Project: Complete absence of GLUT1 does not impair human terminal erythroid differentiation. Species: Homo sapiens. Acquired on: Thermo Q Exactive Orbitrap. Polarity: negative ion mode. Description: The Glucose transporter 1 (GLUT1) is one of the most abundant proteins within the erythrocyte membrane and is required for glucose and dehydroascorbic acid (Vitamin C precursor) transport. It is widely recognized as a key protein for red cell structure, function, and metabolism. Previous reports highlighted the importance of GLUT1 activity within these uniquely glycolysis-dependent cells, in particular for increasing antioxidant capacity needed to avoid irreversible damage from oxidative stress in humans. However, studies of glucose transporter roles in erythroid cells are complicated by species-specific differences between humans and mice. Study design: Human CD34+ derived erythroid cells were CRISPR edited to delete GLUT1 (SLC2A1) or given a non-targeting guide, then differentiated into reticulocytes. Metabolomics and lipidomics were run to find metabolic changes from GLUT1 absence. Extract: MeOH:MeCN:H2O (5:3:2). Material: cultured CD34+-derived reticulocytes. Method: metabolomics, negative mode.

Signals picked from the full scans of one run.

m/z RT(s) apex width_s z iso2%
138.8944 210 6.4e3 3 - -
96.0074 210 6.3e3 4 - -
571.1107 211 1.6e4 8 - -
798.5548 211 9.7e3 7 - -
822.6486 211 8.8e3 6 - -
163.0419 211 8.5e3 2 - -
585.3570 211 8.2e3 4 - -
673.4822 211 7.1e3 4 - -
203.0736 211 6.8e3 9 - -
99.0435 211 6.6e3 5 - -
136.8972 211 1.9e4 10 - -
139.0134 211 1.0e4 6 - -
684.5889 211 1.0e4 8 - -
573.1081 211 7.7e3 4 - -
213.0760 211 7.3e3 4 - -
817.5789 211 5.8e3 4 - -
287.1134 211 5.5e3 2 - -
309.2796 212 4.1e4 2 - -
125.8985 212 1.7e4 4 - -
423.0735 212 1.0e4 11 - -
864.4477 212 8.0e3 11 - -
202.9696 212 6.3e3 4 - -
218.8516 212 8.8e3 8 - -
840.4476 212 6.4e3 6 - -
672.9559 213 9.3e3 2 - -
144.0440 213 6.8e3 4 - -
123.9005 213 5.2e4 16 - -
173.0627 213 8.5e3 7 - -
707.5754 213 6.3e3 4 - -
191.0734 214 7.5e3 3 - -
257.9386 214 1.4e4 7 - -
275.1682 214 7.0e3 3 - -
843.5927 214 6.2e3 4 - -
273.0747 215 7.3e3 2 - -
170.0447 215 6.8e3 3 - -
125.8984 215 2.5e4 5 - -
169.0146 215 8.5e3 3 - -
159.9412 216 2.4e4 44 - -
677.2949 216 1.4e4 2 - -
160.9418 216 1.3e4 5 - -
383.3164 216 1.2e4 4 - -
127.8958 216 9.9e3 12 - -
132.9219 216 9.1e3 6 - -
823.4399 216 8.1e3 6 - -
769.5341 216 6.7e3 4 - -
271.1184 216 6.5e3 7 - -
583.3774 216 9.8e3 2 - -
683.9492 216 8.5e3 3 - -
127.0386 217 8.5e3 8 - -
114.9476 217 4.2e4 48 - -
174.9328 217 1.1e4 15 - -
707.4744 217 8.8e3 3 - -
156.9433 217 5.6e4 48 - -
682.5906 217 3.7e4 8 - -
593.4448 217 2.5e4 2 - -
536.4065 217 1.1e4 6 - -
221.0812 217 1.0e4 3 - -
191.0734 217 9.8e3 2 - -
112.9977 217 8.0e3 3 - -
84.0268 217 7.7e3 9 - -
143.0336 217 6.9e3 4 - -
307.1937 218 3.2e4 8 - -
513.3579 218 2.6e4 32 - -
475.3819 218 2.0e4 8 - -
706.4832 218 1.9e4 6 - -
557.4679 218 1.7e4 2 - -
167.0189 218 1.0e4 3 - -
331.2836 218 8.7e3 2 - -
562.3508 219 1.4e4 7 - -
611.3286 219 1.1e4 3 - -
190.0135 219 1.1e4 4 - -
169.0146 219 1.0e4 3 - -
227.0919 219 8.0e3 8 - -
961.6039 219 5.3e4 3 1 -
701.5396 219 2.0e4 6 - -
700.5284 219 1.4e4 3 - -
239.1283 219 9.0e3 7 - -
129.0542 219 5.5e4 18 - -
197.0133 219 9.1e3 2 - -
183.1015 219 8.1e3 4 - -
237.0977 220 4.0e4 8 - -
515.2135 220 3.9e4 3 1 -
913.5825 220 3.3e4 3 1 -
551.1905 220 2.3e4 3 - -
655.4564 220 1.6e4 7 - -
553.1876 220 1.3e4 2 - -
561.2193 220 1.2e4 2 - -
770.5309 220 1.1e4 3 - -
409.3108 220 6.3e4 2 1 -
411.1691 220 5.8e4 7 - -
580.3592 220 5.6e4 7 - -
352.2050 220 5.6e4 8 - -
419.1510 220 5.5e4 9 1 44
329.2877 220 4.8e4 7 - -
425.1847 220 3.7e4 6 - -
450.2961 220 3.4e4 7 - -
366.2209 220 3.3e4 8 - -
722.9719 220 2.9e4 6 - -
704.5975 220 2.1e4 4 - -
378.2926 220 2.1e4 6 - -
